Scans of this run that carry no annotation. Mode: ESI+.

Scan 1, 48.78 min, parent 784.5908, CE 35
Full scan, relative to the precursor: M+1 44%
548.335	999
504.519	851
520.191	704
502.536	659
559.367	502
522.345	484
643.320	258
631.354	251
543.191	241
671.191	220
575.775	216
439.042	169
431.794	129
364.291	91
686.704	89
601.390	44

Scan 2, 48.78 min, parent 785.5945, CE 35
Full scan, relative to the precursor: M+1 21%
553.376	999
504.240	735
554.068	434
644.737	322
548.017	320
520.337	318
608.877	260
561.049	248
505.336	223
672.668	202
767.651	201
503.470	164
774.929	155
506.566	146
378.000	142
650.501	138
601.807	121
739.614	109
529.145	98
602.641	96
557.659	91
598.374	78
521.066	61
488.417	40
448.220	40

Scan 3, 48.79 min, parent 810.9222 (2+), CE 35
736.256	999
737.007	980
679.786	486
680.465	453
788.067	300
1164.473	277
666.081	271
1165.514	165
722.618	146
793.325	133
1221.537	126
1065.431	111
727.638	111
1222.578	81
994.347	66
794.142	52
1066.390	48
801.566	46
308.361	40
439.202	38
421.215	32
456.301	32
788.838	31
1136.622	29
1166.442	28
538.261	25
779.845	24
671.250	24

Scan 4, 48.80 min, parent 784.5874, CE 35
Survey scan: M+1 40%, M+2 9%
504.340	999
548.256	575
502.364	498
520.378	497
452.804	494
625.739	439
671.794	401
756.315	396
740.182	301
443.360	288
448.219	166
240.285	150
749.743	127
501.293	124
601.693	94
659.282	91
706.973	68

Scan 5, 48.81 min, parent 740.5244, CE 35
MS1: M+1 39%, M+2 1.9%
599.397	999

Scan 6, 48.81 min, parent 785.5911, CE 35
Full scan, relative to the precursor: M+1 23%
553.725	999
504.392	839
502.318	684
520.147	575
524.436	322
521.318	216
503.351	207
739.475	206
554.440	202
522.322	190
523.522	145
742.232	143
747.395	143
655.223	134
269.110	121
644.772	119
643.388	116
487.147	112
751.324	95
576.411	89
535.805	65
455.677	60
601.938	59
505.513	53
701.020	51
342.366	47
335.122	38
749.192	32

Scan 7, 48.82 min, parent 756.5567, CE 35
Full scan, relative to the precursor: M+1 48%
500.418	999
496.427	426
627.916	377
478.098	337
606.555	330
433.708	227
668.224	168
615.465	147
499.306	128
584.480	122
561.301	120
741.679	116
639.103	115
617.315	103
614.648	94
494.075	89
501.304	83
581.299	74
342.999	72
648.312	71
713.380	67
548.597	60
696.799	60
715.708	58
600.652	56
573.463	54
559.721	52
473.416	50

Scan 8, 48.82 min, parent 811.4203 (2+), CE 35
736.774	999
680.196	544
737.497	292
788.519	264
1165.534	203
680.975	140
666.531	127
722.747	107
1164.475	77
1066.502	77
794.052	74
1222.538	74
727.915	63
802.151	59
1166.580	57
793.451	46
1065.402	41
1221.569	38
723.448	37
995.457	36
1223.667	33
994.358	31
308.171	21
1067.526	21
439.105	20
665.832	19
456.305	19
1359.538	18

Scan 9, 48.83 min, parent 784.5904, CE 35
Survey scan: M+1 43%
502.443	999
520.375	937
504.237	561
560.328	466
522.272	322
463.509	296
766.905	238
556.278	220
723.350	207
643.732	199
643.072	180
753.726	156
558.378	148
443.316	125
670.986	95
397.199	69

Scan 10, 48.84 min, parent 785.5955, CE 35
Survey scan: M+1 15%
502.457	999
767.294	711
505.555	478
738.688	436
503.578	379
446.302	369
522.614	350
747.140	349
685.392	282
504.420	248
520.560	213
309.287	181
701.474	164
664.044	136
532.231	134
432.531	131
523.528	131
600.288	118
624.461	109
695.507	88
601.624	81
602.749	75

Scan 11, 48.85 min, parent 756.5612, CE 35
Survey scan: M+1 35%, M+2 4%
562.617	999
500.232	834
478.497	664
615.557	545
490.295	365
496.415	353
685.073	318
518.353	291
501.566	218
277.219	199
485.433	199
333.179	185
715.828	165
612.708	149
311.322	145
575.725	141
592.565	137
482.070	135
735.670	119
435.025	113
599.848	112
421.492	112
738.536	101
323.007	99
563.446	95
306.280	94
516.245	92
740.453	74

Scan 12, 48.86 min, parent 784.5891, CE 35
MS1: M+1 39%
502.449	999
553.271	927
504.134	583
558.719	423
520.440	377
439.469	197
549.429	184
766.536	158
522.201	153
430.510	151
671.444	136
601.696	117
393.054	96
402.989	86
612.225	84
725.615	81
387.391	76
529.297	74
643.569	71
599.643	70
443.529	40
748.434	36
721.187	29
445.537	26

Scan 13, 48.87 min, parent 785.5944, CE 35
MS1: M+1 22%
505.530	999
553.335	959
602.533	885
504.538	824
521.351	721
525.677	707
644.945	534
503.345	489
523.364	479
646.455	465
520.332	456
502.425	370
455.359	299
687.252	298
533.213	285
522.372	274
739.472	271
333.287	269
529.377	268
760.782	263
601.252	234
680.486	222
657.586	161
585.149	116
711.503	112
767.765	85
729.564	69
270.934	57

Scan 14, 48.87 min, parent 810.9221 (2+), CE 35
736.305	999
736.954	871
680.453	478
679.806	461
1164.477	330
788.049	292
722.568	250
1165.520	160
1065.510	150
665.809	142
1221.500	140
793.236	115
666.646	113
994.339	90
801.646	70
1066.468	63
794.107	61
727.654	60
723.324	52
789.055	46
995.295	45
728.434	38
456.261	37
308.102	35
1222.619	35
671.314	30
780.107	29
714.589	27

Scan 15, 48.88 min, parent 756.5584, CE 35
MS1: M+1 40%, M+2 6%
561.860	999
478.464	870
496.571	576
499.764	481
562.586	439
573.264	396
599.677	344
502.426	329
500.541	264
738.318	256
627.487	246
730.470	209
469.266	190
613.491	181
305.197	171
577.971	164
333.296	161
471.152	148
711.403	146
318.332	138
584.450	130
712.610	127
625.443	107
332.341	87
592.301	86
455.380	85
741.158	65
397.929	60

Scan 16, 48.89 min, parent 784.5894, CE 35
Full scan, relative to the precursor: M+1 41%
504.341	999
522.384	478
671.187	345
502.414	328
520.099	239
607.398	199
602.414	168
762.443	161
652.853	118
619.427	115
574.514	82
527.365	77
766.470	57
600.885	52
714.983	46
593.768	43
624.500	38
520.822	33
463.373	32

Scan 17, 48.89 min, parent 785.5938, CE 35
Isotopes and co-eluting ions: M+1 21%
553.573	999
739.430	585
502.356	550
505.461	506
504.466	385
520.524	381
601.319	291
746.684	287
522.682	286
521.388	212
767.471	197
454.472	187
602.521	143
621.965	101
319.131	100
310.295	97
350.225	87
523.333	84
644.058	82
444.370	64
503.419	60
644.761	35

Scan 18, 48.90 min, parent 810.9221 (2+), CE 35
736.364	999
737.004	755
680.070	684
788.164	281
1164.516	264
722.573	210
666.023	178
1165.509	133
1065.371	120
793.632	116
1221.508	112
681.050	72
1222.539	69
727.700	65
1066.462	65
994.376	62
792.851	61
456.176	46
308.291	35
801.699	33
1166.588	31
723.450	31
788.966	29
671.151	29
995.528	27
1136.485	27
728.466	25
794.371	25

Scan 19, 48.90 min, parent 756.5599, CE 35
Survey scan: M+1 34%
500.412	999
496.357	634
561.390	562
499.666	539
573.394	392
498.387	332
317.161	296
599.462	250
478.432	241
501.136	231
562.480	221
615.400	217
734.974	212
740.208	204
579.366	203
592.661	200
731.140	195
682.490	190
738.988	156
337.172	155
629.920	148
327.939	137
285.283	128
741.039	122
612.498	121
410.128	118
516.163	114
560.154	111

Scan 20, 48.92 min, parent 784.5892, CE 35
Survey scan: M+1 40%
502.497	999
504.507	799
522.397	503
643.649	323
656.660	302
382.258	244
709.414	237
520.341	233
725.434	195
763.278	184
443.393	165
690.030	163
529.402	152
553.369	150
318.771	120
753.255	115
514.121	113
573.347	104
754.052	93
475.904	83
767.291	79
405.353	72
607.547	72
501.530	67
601.683	58

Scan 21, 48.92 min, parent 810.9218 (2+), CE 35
736.535	999
680.049	479
1164.590	146
665.998	139
787.864	134
737.406	104
788.509	96
1221.494	85
793.329	84
722.978	74
722.337	70
1165.571	65
680.917	51
1222.507	47
1065.550	47
727.625	47
994.372	41
794.127	40
1066.527	30
1166.713	28
801.985	27
308.311	27
801.363	19
670.919	19
666.907	19
456.333	17
995.547	16
728.307	15

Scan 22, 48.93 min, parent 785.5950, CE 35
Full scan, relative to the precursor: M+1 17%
504.315	999
714.147	480
505.482	455
602.715	439
502.486	420
521.556	343
645.493	329
644.665	307
319.277	275
431.157	251
523.204	248
555.534	223
530.552	200
299.182	190
725.315	171
469.408	164
749.556	159
520.647	154
295.869	152
767.293	149
529.380	149
485.031	71
430.237	68
339.040	64
501.320	60
357.363	52

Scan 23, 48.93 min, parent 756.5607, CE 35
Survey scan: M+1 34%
500.404	999
615.522	491
562.581	355
499.576	318
478.261	247
740.411	176
628.298	142
496.444	133
497.541	120
573.457	114
420.093	103
441.222	77
550.247	59
738.495	56
599.544	54
296.346	54
518.145	52
739.536	51
541.271	47
459.434	43
710.034	39
364.247	34
592.306	33
560.892	32
582.357	32
545.206	28
713.699	22
533.451	22

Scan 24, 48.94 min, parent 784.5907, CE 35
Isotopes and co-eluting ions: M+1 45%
520.519	999
553.287	438
502.477	373
445.221	339
394.205	337
319.684	316
656.469	288
555.267	255
522.204	168
767.337	155
413.085	154
643.088	117
601.648	101
360.698	67
597.402	63
504.529	51
471.714	51
239.850	44

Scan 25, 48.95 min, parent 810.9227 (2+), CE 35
736.542	999
680.027	545
1164.506	188
788.117	177
722.636	137
737.422	123
666.071	120
1065.418	98
1165.507	90
793.236	73
1221.593	68
727.689	62
680.924	52
994.397	51
1222.602	49
1066.463	41
1166.547	27
793.952	26
801.770	25
538.291	25
788.927	24
456.154	24
308.253	20
626.320	19
780.312	18
728.649	16
995.473	16
671.264	16

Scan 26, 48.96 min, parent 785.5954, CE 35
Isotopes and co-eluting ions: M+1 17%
504.351	999
521.238	681
554.394	657
644.648	596
430.867	580
553.612	548
502.363	474
522.199	457
523.560	455
445.463	447
742.398	395
500.105	387
319.343	362
519.758	323
721.539	311
575.370	306
624.493	302
740.872	288
315.380	242
601.146	237
446.175	200
505.387	158
767.656	147
514.220	132
455.247	79
503.288	79

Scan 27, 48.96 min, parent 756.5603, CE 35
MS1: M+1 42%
500.470	999
615.335	526
496.387	509
680.049	473
668.890	410
562.588	373
545.333	343
499.784	273
323.152	254
664.779	237
324.099	203
599.492	189
478.572	184
502.464	182
269.236	160
731.036	154
738.712	143
553.706	125
561.369	120
592.349	105
474.090	88
515.928	88
532.567	77
503.233	75
597.537	70
711.216	64
505.998	55
530.570	54

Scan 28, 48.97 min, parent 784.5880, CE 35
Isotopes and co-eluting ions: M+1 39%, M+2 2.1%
502.328	999
520.406	699
504.264	596
748.285	273
393.219	263
643.293	226
738.518	211
624.315	209
430.191	179
609.166	154
601.452	147
319.278	104
616.477	93
655.375	64
439.137	52
522.583	35

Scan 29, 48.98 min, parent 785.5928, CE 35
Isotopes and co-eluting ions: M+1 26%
504.861	999
502.973	504
553.280	386
520.315	230
644.433	213
388.312	151
521.394	141
752.339	122
523.169	105
729.415	102
749.086	102
633.188	97
505.612	91
522.416	75
623.415	75
654.496	68
502.220	65
619.589	58
429.434	51
739.192	46
722.199	35
649.677	28

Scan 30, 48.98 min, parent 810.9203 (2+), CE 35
736.270	999
737.003	949
679.846	529
680.493	379
1164.508	300
788.112	275
666.034	224
1165.532	183
722.513	175
793.185	134
1065.493	129
1221.590	119
727.550	100
1222.537	93
1066.471	79
994.513	74
793.958	54
308.319	51
671.521	50
801.607	48
723.389	48
995.564	34
439.223	33
538.403	33
681.383	32
456.232	32
666.819	32
555.288	30

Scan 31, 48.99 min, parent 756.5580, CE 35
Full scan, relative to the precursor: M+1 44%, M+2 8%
500.462	999
496.277	397
478.466	196
256.952	184
502.259	156
697.663	116
511.802	113
595.138	107
557.660	106
501.479	95
713.097	88
460.362	67
306.276	62
627.950	60
591.220	58
573.098	57
615.507	55
592.569	48
578.750	46
562.464	37
551.314	36
324.077	36
584.280	34
613.128	33
518.275	25
741.527	25
696.726	22
489.399	18

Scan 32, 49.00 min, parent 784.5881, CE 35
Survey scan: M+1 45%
504.346	999
502.289	442
520.352	369
319.382	353
649.127	303
430.203	289
522.392	264
547.991	263
691.486	240
503.343	230
741.083	214
556.311	175
604.412	172
643.729	172
511.973	150
653.380	102
499.269	71
577.307	49
361.187	37

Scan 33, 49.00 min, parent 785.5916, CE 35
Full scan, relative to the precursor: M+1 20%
553.602	999
502.437	495
739.728	416
520.255	415
505.589	401
555.662	307
504.133	267
453.750	257
503.462	255
549.061	221
329.282	169
644.434	160
601.450	152
443.779	146
741.716	139
477.446	137
575.326	136
522.231	129
767.578	103
747.310	95
740.414	89
646.095	84
439.516	83
397.348	83
515.755	77
447.072	74
558.439	61
319.270	60

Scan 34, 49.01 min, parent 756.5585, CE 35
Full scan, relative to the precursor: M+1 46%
496.251	999
500.459	954
579.217	395
738.504	346
549.155	330
627.961	304
556.209	292
561.476	279
478.470	268
615.533	185
666.695	184
499.352	183
543.120	177
324.748	170
493.503	135
712.322	128
348.933	127
562.498	125
501.379	124
559.442	122
439.538	114
730.200	104
249.158	97
689.224	97
617.004	74
591.265	68
573.569	64
657.127	62

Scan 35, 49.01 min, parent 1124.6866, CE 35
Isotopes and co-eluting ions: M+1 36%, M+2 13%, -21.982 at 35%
1066.618	999
1065.659	274
1106.689	249
1105.929	92
995.622	53
994.875	48
1067.679	40
1096.697	36
1038.597	30
864.588	23
949.624	16
1062.589	15
1095.879	14
899.612	13

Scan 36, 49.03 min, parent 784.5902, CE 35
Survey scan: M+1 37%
504.477	999
520.250	858
502.313	848
555.513	776
559.708	723
320.307	590
553.644	524
430.355	463
522.352	378
394.063	377
606.930	344
656.640	329
710.096	288
350.928	276
319.249	270
749.008	255
558.745	251
393.150	205
725.689	202
500.178	180
686.359	176
373.081	173
724.497	154
766.261	136
466.505	123
697.985	117
601.506	117
722.377	91

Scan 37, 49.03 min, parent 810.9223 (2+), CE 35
736.287	999
737.061	811
679.872	565
680.488	331
788.036	319
1164.509	303
722.661	235
666.037	202
1165.554	175
793.094	155
1221.513	147
1065.463	121
1222.505	100
728.041	93
994.450	87
1066.506	66
793.919	65
456.163	38
308.267	34
555.239	27
727.289	27
780.439	26
801.298	26
439.230	26
1136.680	25
788.906	24
671.186	23
1358.520	23

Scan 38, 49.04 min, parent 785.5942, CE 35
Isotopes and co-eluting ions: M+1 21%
504.406	999
503.497	820
520.334	795
521.525	757
502.381	746
431.100	652
319.166	624
553.307	471
505.575	453
598.847	429
522.816	387
475.318	320
747.124	288
766.347	282
767.374	277
530.469	219
454.662	217
499.119	216
644.222	213
393.371	173
727.543	173
587.306	168
447.039	162
671.204	157
621.289	152
602.803	127
672.269	117
752.593	111

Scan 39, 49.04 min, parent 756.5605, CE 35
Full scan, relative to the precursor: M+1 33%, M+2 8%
500.499	999
615.465	396
562.356	296
478.339	262
496.240	237
499.283	233
518.362	200
622.193	169
474.442	159
658.478	148
592.262	147
561.238	144
697.674	132
737.483	122
414.064	105
511.476	99
571.364	97
476.519	83
323.321	70
257.312	67
473.374	65
377.276	65
498.388	58
317.321	54
739.611	53
488.056	53
501.426	50
573.629	47

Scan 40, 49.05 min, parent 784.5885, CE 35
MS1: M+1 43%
502.432	999
520.205	587
504.350	561
553.424	367
548.562	191
394.028	145
559.101	114
522.246	87
428.865	84
623.214	67
607.466	64
655.126	60
656.621	43
364.132	40
555.451	39
504.956	35
717.252	35
351.120	34
414.399	27
643.403	22
319.066	20
523.464	16

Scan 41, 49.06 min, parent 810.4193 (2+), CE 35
736.352	999
737.003	697
680.460	400
679.825	385
788.077	307
1164.520	265
722.600	192
665.844	139
1165.556	127
793.582	124
1221.568	120
1065.436	108
666.489	95
1222.558	70
1066.454	57
994.396	54
801.524	54
727.718	52
308.260	42
792.761	36
788.935	30
728.439	30
995.540	29
1166.541	27
555.308	24
456.217	23
538.285	23
421.300	22

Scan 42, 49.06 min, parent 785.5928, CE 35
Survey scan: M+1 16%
520.264	999
502.235	632
505.507	531
553.567	374
523.438	348
503.331	326
601.888	310
504.362	269
723.495	241
672.305	158
644.419	152
739.726	146
522.452	145
655.420	142
621.143	141
602.726	140
605.312	122
727.350	104
485.519	99
571.188	89
766.296	86
548.341	80
407.420	73
455.348	70
516.084	68
767.678	59
521.689	47
443.375	41

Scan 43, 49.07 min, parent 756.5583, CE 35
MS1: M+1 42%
500.402	999
496.348	644
615.291	605
547.677	261
627.953	241
486.237	224
529.327	217
478.358	200
738.568	190
573.356	170
562.491	140
591.935	131
470.367	109
501.459	102
658.124	101
326.971	100
688.708	89
476.291	83
504.448	81
454.313	75
643.247	72
654.937	70
707.678	62
331.122	55
726.538	55
721.486	54
518.016	51
736.540	51

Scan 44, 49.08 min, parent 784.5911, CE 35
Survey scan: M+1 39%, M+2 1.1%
502.353	999
504.445	666
522.278	502
558.614	286
553.471	239
520.262	233
646.426	228
601.811	177
430.229	156
393.310	141
724.477	135
548.302	106
499.509	105
335.273	79
429.282	77
766.932	77
518.589	74
338.985	64
521.179	61
536.909	57
694.536	56
625.014	51
656.131	48
772.421	47
764.742	45
725.383	44
459.668	43
654.940	42

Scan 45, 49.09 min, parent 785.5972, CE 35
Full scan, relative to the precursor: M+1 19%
504.399	999
520.275	546
502.076	388
523.042	366
521.340	331
602.411	254
427.082	254
503.476	250
502.677	228
767.274	228
560.706	213
671.465	195
333.286	191
347.191	172
431.415	171
764.883	165
505.375	158
284.090	111
753.472	109
769.805	102
711.492	102
259.160	101
772.254	93
318.996	92
429.441	86
644.281	72
523.698	68
328.386	52

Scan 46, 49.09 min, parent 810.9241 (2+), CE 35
736.312	999
736.932	939
680.077	796
1164.505	318
788.117	272
666.459	175
1165.537	155
722.345	148
1065.402	143
793.131	138
1221.523	128
1222.556	117
665.743	106
722.991	104
680.996	79
1066.445	78
728.693	51
994.432	50
794.093	50
727.633	49
1166.466	46
308.290	43
456.299	39
555.386	37
538.232	36
657.504	29
780.169	27
439.182	27

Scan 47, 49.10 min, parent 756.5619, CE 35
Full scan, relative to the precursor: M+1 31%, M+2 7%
500.419	999
496.336	800
511.308	656
478.554	551
615.390	535
655.306	289
502.193	245
628.523	222
486.691	157
736.143	156
699.422	125
534.584	122
275.023	118
642.299	116
370.106	99
600.487	96
518.525	91
542.641	83
305.247	81
658.340	81
712.474	80
710.540	79
573.563	76
561.543	76
488.148	76
713.290	74
666.718	73
738.152	72

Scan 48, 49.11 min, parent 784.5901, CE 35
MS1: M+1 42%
504.507	999
520.475	299
502.480	204
484.378	168
455.498	139
601.892	120
393.820	118
672.873	102
522.123	99
738.160	98
327.282	98
731.367	98
467.030	66
643.846	65
584.402	61
486.242	57
556.540	56
725.185	51
530.531	49
560.190	44

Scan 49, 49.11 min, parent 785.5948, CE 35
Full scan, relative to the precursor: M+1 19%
504.497	999
503.462	802
522.481	611
767.806	599
523.408	509
502.593	508
553.439	474
548.593	421
505.335	362
520.446	352
519.378	351
285.894	300
672.316	237
521.490	180
393.218	168
644.860	157
501.911	144
739.675	140
641.134	129
722.939	95
335.273	94
602.614	81
369.043	71
274.931	66
455.446	59
429.823	55
768.417	41

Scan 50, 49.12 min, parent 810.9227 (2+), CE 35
736.553	999
679.793	308
680.445	249
1164.544	191
722.580	136
788.456	119
737.421	101
1165.503	98
787.791	97
1065.395	69
793.057	69
1221.572	68
665.814	64
666.421	59
1066.457	54
1222.613	52
727.764	48
994.385	42
794.012	39
308.286	38
728.564	27
801.634	24
723.445	22
671.068	22
780.151	19
456.277	18
1223.506	18
995.333	17

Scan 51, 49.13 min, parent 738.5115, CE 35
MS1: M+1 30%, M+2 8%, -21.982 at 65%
597.432	999

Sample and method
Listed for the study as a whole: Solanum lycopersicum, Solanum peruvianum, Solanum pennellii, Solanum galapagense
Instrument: LTQ-FT (Thermo Fisher Scientific)
Sample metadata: organism: Solanum galapagense; tissue: fruit; cultivar: LA1408
Dataset: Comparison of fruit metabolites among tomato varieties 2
